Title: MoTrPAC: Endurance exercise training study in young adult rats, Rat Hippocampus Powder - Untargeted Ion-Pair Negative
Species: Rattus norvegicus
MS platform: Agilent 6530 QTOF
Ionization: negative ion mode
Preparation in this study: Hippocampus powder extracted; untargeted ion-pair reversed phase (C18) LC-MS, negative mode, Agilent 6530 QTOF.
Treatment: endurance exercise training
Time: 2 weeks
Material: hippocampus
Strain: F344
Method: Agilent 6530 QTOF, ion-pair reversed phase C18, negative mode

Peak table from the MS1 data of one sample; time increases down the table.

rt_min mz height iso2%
1.22 573.218 2.2e3 -
1.24 659.267 6.6e3 -
1.24 410.128 3.7e3 -
1.24 278.982 3.5e3 -
1.24 271.004 2.8e3 -
1.24 286.978 2.8e3 -
1.24 653.120 2.5e3 -
1.24 528.107 2.4e3 -
1.25 357.072 5.0e3 -
1.25 1009.182 3.9e3 -
1.25 1015.253 3.9e3 -
1.25 459.141 3.3e3 -
1.25 660.157 3.2e3 -
1.25 537.006 2.3e3 -
1.25 521.032 1.7e3 -
1.29 464.078 2.0e3 -
1.29 364.093 1.8e3 -
1.30 339.064 5.8e3 -
1.30 601.203 4.7e3 -
1.30 726.217 3.6e3 -
1.30 863.343 2.2e3 -
1.30 664.305 1.4e3 -
1.30 645.253 1.2e3 -
1.30 831.255 1.2e3 -
1.32 518.226 6.5e3 -
1.32 1073.394 3.5e3 24
1.32 276.132 2.0e3 -
1.32 470.134 1.8e3 -
1.32 800.410 1.5e3 -
1.34 1041.495 6.3e3 -
1.34 1047.549 6.2e3 -
1.34 407.202 2.4e3 -
1.34 669.340 2.3e3 -
1.34 628.177 2.2e3 -
1.34 1193.617 1.9e3 -
1.34 192.088 1.6e3 -
1.34 513.202 1.4e3 -
1.34 869.395 1.4e3 -
1.34 1057.420 1.4e3 -
1.35 857.456 5.8e3 -
1.35 452.138 3.5e3 -
1.35 1045.011 3.1e3 -
1.35 589.263 2.8e3 -
1.35 1079.450 2.3e3 -
1.35 790.230 1.9e3 -
1.35 670.267 1.8e3 -
1.35 539.198 1.4e3 -
1.35 333.178 1.4e3 -
1.37 487.179 5.6e3 -
1.37 796.284 4.0e3 -
1.37 634.232 3.7e3 -
1.37 277.059 2.5e3 -
1.37 430.153 1.9e3 -
1.37 686.240 1.7e3 -
1.39 341.109 3.1e3 -
1.39 283.113 2.8e3 -
1.39 173.093 2.5e3 -
1.39 989.320 2.0e3 -
1.39 1151.370 1.5e3 -
1.40 455.085 6.5e3 -
1.40 313.128 5.4e3 -
1.40 437.076 5.2e3 -
1.40 307.073 4.0e3 -
1.40 768.283 4.0e3 -
1.40 265.026 2.3e3 -
1.40 436.077 1.7e3 -
1.42 637.213 5.0e3 -
1.42 617.148 3.0e3 -
1.42 506.144 2.9e3 -
1.42 1008.273 2.8e3 -
1.42 1050.320 2.3e3 -
1.42 1030.255 1.9e3 -
1.42 510.120 1.3e3 -
1.44 647.163 6.1e3 -
1.44 1018.222 5.4e3 -
1.44 919.252 5.3e3 -
1.44 78.960 4.7e3 -
1.44 694.139 3.6e3 -
1.44 422.050 3.6e3 -
1.44 1060.270 3.5e3 -
1.44 899.184 3.4e3 -
1.44 835.157 3.0e3 -
1.44 553.119 2.8e3 -
1.44 1181.222 2.5e3 -
1.44 758.166 2.4e3 -
1.44 998.160 2.1e3 -
1.44 242.080 2.0e3 -
1.44 857.138 2.0e3 -
1.44 915.157 1.8e3 -
1.44 774.139 1.7e3 -
1.44 830.229 1.6e3 -
1.44 976.180 1.6e3 -
1.44 633.121 1.5e3 -
1.44 1171.271 1.5e3 -
1.44 566.162 1.4e3 -
1.44 689.210 1.3e3 -
1.44 941.232 1.3e3 -
1.45 746.135 4.0e3 -
1.45 563.070 2.4e3 -
1.45 1040.205 2.4e3 -
1.45 1056.175 1.8e3 -
1.45 116.073 1.7e3 -
1.45 1139.179 1.7e3 -
1.45 656.123 1.6e3 -
1.45 802.058 1.6e3 -
1.45 1082.251 1.5e3 -
1.45 346.055 1.4e3 -
1.45 1197.201 1.4e3 -
1.45 142.999 1.3e3 -
1.45 1078.158 1.3e3 -
1.47 1092.201 2.8e3 -
1.47 1112.267 2.2e3 -
1.47 486.079 2.1e3 -
1.49 909.136 5.5e3 14
1.49 1070.219 4.9e3 18
1.49 627.098 4.2e3 12
1.49 784.089 3.3e3 -
1.49 174.041 3.1e3 -
1.49 1088.107 3.0e3 -
1.49 643.070 2.6e3 -
1.49 971.248 2.6e3 -
1.49 173.010 2.1e3 -
1.49 967.153 1.8e3 -
1.49 1108.171 1.8e3 -
1.49 669.145 1.6e3 -
1.49 1114.181 1.3e3 -
1.50 929.202 6.4e3 13
1.50 768.116 6.3e3 -
1.50 314.029 5.0e3 -
1.50 303.013 4.8e3 -
1.50 951.182 3.0e3 -
1.50 1072.136 2.5e3 -
1.50 826.134 1.8e3 -
1.50 1084.092 1.4e3 -
1.50 1094.120 1.3e3 -
1.50 1130.152 1.3e3 -
1.50 989.135 1.3e3 -
1.52 1050.154 4.8e3 -
1.52 925.106 4.2e3 -
1.52 1066.125 3.5e3 23
1.52 810.164 2.9e3 -
1.52 947.089 2.5e3 25
1.52 318.987 2.2e3 -
1.52 789.186 1.6e3 -
1.52 943.075 1.5e3 -
1.54 1169.191 5.2e3 17
1.55 704.088 6.5e3 -
1.55 986.125 5.0e3 -
1.55 1191.173 4.8e3 22
1.55 1008.108 4.3e3 -
1.55 1127.145 3.6e3 19
1.55 901.027 1.4e3 -
1.57 867.088 5.1e3 -
1.57 460.005 4.5e3 -
1.57 1068.044 1.8e3 -
1.57 1106.077 1.4e3 -
1.59 1149.126 4.5e3 11
1.59 726.070 4.2e3 -
1.59 742.040 3.7e3 -
1.59 601.021 3.3e3 -
1.59 883.059 3.1e3 -
1.59 905.041 3.1e3 -
1.59 1165.096 2.6e3 28
1.59 806.070 1.6e3 -
1.59 923.010 1.6e3 -
1.59 779.995 1.4e3 -
1.59 1052.070 1.3e3 -
1.60 585.051 4.0e3 -
1.60 1024.076 2.5e3 -
1.60 1171.108 2.4e3 -
1.60 846.108 2.2e3 -
1.60 1042.045 1.4e3 -
1.60 1064.029 1.3e3 -
1.62 764.024 3.0e3 18
1.62 1046.059 3.0e3 -
1.62 931.119 2.1e3 -
1.62 1030.089 1.9e3 -
1.62 965.058 1.8e3 -
1.62 1110.087 1.5e3 -
1.62 911.057 1.4e3 -
1.64 1187.079 2.8e3 -
1.64 607.033 2.4e3 -
1.64 383.098 2.3e3 -
1.64 644.985 1.8e3 -
1.64 790.099 1.8e3 -
1.64 911.049 1.6e3 -
1.64 1062.024 1.3e3 -
1.64 481.987 1.3e3 -
1.64 1084.012 1.2e3 -
1.64 1193.091 1.2e3 -
1.65 889.071 2.4e3 -
1.65 748.052 2.1e3 -
1.65 786.005 2.0e3 -
1.65 927.022 1.7e3 -
1.65 1105.995 1.2e3 -
1.67 623.004 2.7e3 -
1.67 466.015 1.8e3 -
1.67 949.004 1.6e3 -
1.67 969.069 1.2e3 -
1.70 629.015 1.3e3 -
1.72 243.063 3.0e3 -
1.74 982.989 1.6e3 -
1.74 481.992 1.2e3 -
1.75 955.971 1.7e3 -
1.77 111.020 1.9e3 -
1.79 319.077 2.7e3 -
1.79 306.033 1.3e3 -
1.79 406.010 1.2e3 -
1.80 148.044 2.9e3 -
1.80 388.037 1.7e3 -
1.80 59.015 1.4e3 -
1.80 477.065 1.3e3 -
1.82 230.047 3.3e3 -
1.82 470.039 2.1e3 -
1.82 395.062 1.2e3 -
1.83 563.999 1.6e3 -
1.83 464.020 1.4e3 -
1.85 143.992 1.3e3 -
1.85 640.978 1.3e3 -
1.85 488.010 1.3e3 -
1.85 570.013 1.3e3 -
1.85 646.000 1.2e3 -
1.88 141.017 3.1e3 -
1.92 656.953 1.4e3 -
1.92 562.989 1.2e3 -
1.93 480.986 2.1e3 -
1.93 638.975 1.9e3 -
1.95 474.968 1.8e3 -
1.95 398.983 1.3e3 -
1.98 463.013 2.6e3 -
1.98 621.000 1.7e3 -
1.98 492.961 1.3e3 -
2.00 556.973 2.0e3 -
2.00 250.972 1.4e3 -
2.02 293.052 1.9e3 -
2.02 496.976 1.6e3 -
2.02 234.956 1.5e3 -
2.02 558.970 1.4e3 -
2.03 135.031 5.6e3 -
2.03 414.979 1.6e3 -
2.03 321.019 1.4e3 -
2.03 416.980 1.4e3 -
2.03 680.956 1.3e3 -
2.05 397.006 2.9e3 -
2.05 490.966 2.1e3 -
2.05 375.020 1.7e3 -
2.05 982.021 1.6e3 -
2.05 561.008 1.3e3 -
2.07 590.945 1.4e3 -
2.08 456.996 1.7e3 -
2.08 374.993 1.7e3 -
2.08 381.010 1.6e3 -
2.08 545.016 1.4e3 -
2.08 299.007 1.3e3 -
2.08 508.936 1.2e3 -
2.10 234.974 1.5e3 -
2.13 982.992 1.5e3 -
2.15 338.055 1.4e3 -
2.18 180.067 5.3e3 -
2.18 383.123 2.1e3 -
2.18 250.951 1.7e3 -
2.18 548.155 1.4e3 -
2.20 333.143 4.1e3 -
2.20 562.206 2.8e3 -
2.20 491.134 2.8e3 -
2.20 612.193 2.2e3 -
2.20 415.148 2.1e3 -
2.20 570.133 1.4e3 -
2.20 236.004 1.4e3 -
2.20 173.010 1.4e3 -
2.20 580.169 1.3e3 -
2.20 644.213 1.2e3 -
2.22 409.130 3.3e3 -
2.22 486.221 2.6e3 -
2.22 529.174 1.9e3 -
2.22 497.151 1.7e3 -
2.22 568.224 1.5e3 -
2.22 688.177 1.2e3 -
2.22 591.106 1.2e3 -
2.23 480.202 2.1e3 -
2.23 376.098 1.8e3 -
2.23 325.042 1.6e3 -
2.25 573.133 1.3e3 -
2.27 698.094 1.2e3 -
2.28 458.103 1.6e3 -
2.28 610.072 1.4e3 -
2.28 634.062 1.3e3 -
2.28 539.010 1.2e3 -
2.30 452.083 3.6e3 -
2.30 546.041 2.1e3 -
2.30 638.977 1.3e3 -
2.30 692.074 1.2e3 -
2.32 212.091 3.5e3 -
2.32 370.080 2.7e3 -
2.32 552.059 2.3e3 -
2.32 623.131 2.2e3 -
2.32 616.089 1.7e3 -
2.32 681.146 1.4e3 -
2.32 517.139 1.3e3 -
2.33 424.137 3.2e3 -
2.33 288.077 2.7e3 -
2.33 605.158 2.4e3 -
2.33 388.052 1.6e3 -
2.33 547.147 1.2e3 -
2.35 447.172 3.2e3 -
2.35 612.201 2.4e3 63
2.35 529.177 2.3e3 -
2.35 676.232 2.0e3 -
2.35 694.206 1.8e3 -
2.35 705.133 1.5e3 -
2.35 215.065 1.4e3 -
2.35 781.119 1.3e3 -
2.35 539.129 1.2e3 -
2.37 359.150 5.1e3 -
2.37 518.246 4.8e3 -
2.37 523.156 4.1e3 -
2.37 665.303 3.2e3 -
2.37 594.230 3.2e3 -
2.37 671.323 2.8e3 -
2.37 600.250 2.6e3 -
2.37 595.337 2.3e3 -
2.37 454.216 2.1e3 -
2.37 683.272 1.9e3 -
2.37 377.122 1.8e3 -
2.37 115.921 1.7e3 -
2.37 535.109 1.7e3 -
2.37 111.021 1.6e3 -
2.37 606.179 1.6e3 -
2.37 423.083 1.5e3 -
2.37 867.322 1.5e3 -
2.37 765.276 1.5e3 -
2.37 689.294 1.5e3 -
2.37 611.178 1.5e3 -
2.37 599.141 1.4e3 -
2.37 776.205 1.3e3 -
2.37 588.211 1.3e3 -
2.38 512.227 4.7e3 -
2.38 365.169 4.3e3 -
2.38 289.184 4.2e3 -
2.38 589.319 4.2e3 -
2.38 567.190 3.8e3 -
2.38 130.088 3.7e3 -
2.38 714.246 3.6e3 57
2.38 696.273 3.5e3 -
2.38 530.198 3.3e3 -
2.38 558.165 3.0e3 -
2.38 555.235 3.0e3 -
2.38 448.195 2.8e3 -
2.38 541.129 2.7e3 -
2.38 601.270 2.5e3 -
2.38 720.265 2.5e3 -
2.38 543.199 2.3e3 -
2.38 564.181 2.1e3 -
2.38 796.249 2.1e3 -
2.38 524.265 2.1e3 -
2.38 465.144 1.9e3 -
2.38 718.257 1.9e3 -
2.38 576.158 1.8e3 -
2.38 688.185 1.7e3 -
2.38 742.395 1.7e3 -
2.38 747.308 1.7e3 -
2.38 770.189 1.6e3 -
2.38 665.158 1.5e3 -
2.38 610.200 1.5e3 -
2.38 674.142 1.5e3 -
2.38 457.125 1.4e3 -
2.38 618.221 1.4e3 -
2.38 646.179 1.4e3 -
2.38 114.934 1.4e3 -
2.38 708.311 1.4e3 -
2.38 700.225 1.3e3 -
2.38 798.244 1.3e3 -
2.38 670.214 1.3e3 -
2.38 849.348 1.3e3 -
2.38 294.095 1.2e3 -
2.38 800.253 1.2e3 -
2.40 561.170 5.7e3 57
2.40 441.153 5.2e3 -
2.40 702.293 4.3e3 -
2.40 402.159 4.0e3 -
2.40 643.173 3.7e3 45
2.40 583.300 3.4e3 -
2.40 442.262 3.1e3 -
2.40 536.218 2.6e3 -
2.40 459.125 2.4e3 -
2.40 417.073 2.3e3 -
2.40 569.186 2.0e3 -
2.40 574.095 1.9e3 -
2.40 855.370 1.7e3 -
2.40 583.155 1.7e3 -
2.40 565.178 1.6e3 -
2.40 418.127 1.6e3 -
2.40 725.171 1.6e3 -
2.40 778.278 1.6e3 -
2.40 371.188 1.5e3 -
2.40 659.138 1.5e3 -
2.40 696.125 1.5e3 -
2.40 461.123 1.4e3 -
2.40 831.227 1.4e3 -
2.40 676.137 1.3e3 -
